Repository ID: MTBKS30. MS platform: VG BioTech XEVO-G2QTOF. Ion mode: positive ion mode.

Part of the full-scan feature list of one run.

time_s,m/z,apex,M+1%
67,361.994,1.2e2,-
67,229.972,2.2e2,-
67,172.060,1.4e2,-
68,171.026,2.0e2,-
68,310.079,1.2e2,-
68,251.068,2.6e2,-
68,286.914,2.5e2,-
68,141.016,2.2e2,-
68,139.039,2.1e2,-
68,109.030,1.8e2,-
68,245.117,1.3e2,-
69,251.071,2.1e2,-
69,177.953,1.8e2,-
69,129.023,1.6e2,-
69,270.122,1.4e2,-
69,275.996,1.3e2,-
69,284.138,1.2e2,-
69,159.947,2.1e2,-
69,145.050,1.9e2,-
69,148.057,3.1e2,-
69,131.034,1.3e2,-
69,166.088,1.3e2,-
69,307.088,1.3e2,-
69,128.951,2.2e2,-
69,382.079,1.1e2,-
69,158.961,3.9e2,-
69,177.039,3.8e2,-
69,277.032,2.9e2,-
69,346.046,1.7e2,-
70,305.027,1.1e2,-
70,85.028,1.2e2,-
71,233.061,2.0e2,-
71,150.060,1.5e2,-
72,72.081,3.7e2,-
72,130.967,2.3e2,-
72,128.071,2.1e2,-
72,284.133,1.2e2,-
72,96.962,1.1e2,-
73,344.084,1.6e2,-
73,343.920,1.3e2,-
73,277.029,2.3e2,-
74,335.983,1.7e2,-
74,124.035,1.7e2,-
74,451.990,1.5e2,-
74,146.089,1.1e2,-
74,186.111,2.2e2,-
74,335.973,2.1e2,-
74,264.956,1.7e2,-
75,277.034,3.5e2,-
76,263.013,3.6e2,-
76,336.944,2.0e2,-
76,166.086,2.0e2,-
76,171.027,1.7e2,-
76,395.985,1.5e2,-
76,544.075,1.4e2,-
76,173.959,1.1e2,-
77,307.093,3.0e2,-
77,158.016,2.8e2,-
77,160.095,2.5e2,-
77,142.125,2.1e2,-
77,189.036,2.0e2,-
77,409.023,1.8e2,-
77,172.012,1.8e2,32
77,187.985,1.6e2,-
77,171.031,1.2e2,-
78,201.955,4.2e2,-
78,160.060,2.8e2,-
78,158.021,2.0e2,-
78,231.991,1.7e2,-
80,133.028,2.4e2,-
80,264.967,1.4e2,-
80,116.069,1.1e2,-
81,231.099,2.6e2,-
81,133.032,2.3e2,-
81,682.904,1.3e2,-
82,439.979,2.1e2,-
82,182.081,1.8e2,-
83,131.022,1.8e2,-
83,190.111,1.8e2,-
83,130.968,1.4e2,-
83,442.973,1.2e2,-
84,174.075,1.2e2,-
84,130.964,1.2e2,-
85,154.086,2.9e2,-
85,158.959,2.8e2,-
85,144.103,2.6e2,-
85,284.139,1.3e2,-
86,198.151,3.1e2,-
88,291.948,3.4e2,-
88,148.036,1.3e2,-
88,423.003,1.3e2,-
89,144.099,3.4e2,-
89,409.014,2.7e2,-
89,204.018,2.0e2,-
89,87.004,1.7e2,-
89,332.095,1.2e2,-
89,149.931,1.1e2,-
90,394.981,4.1e2,-
90,164.075,3.0e2,-
90,68.997,2.9e2,-
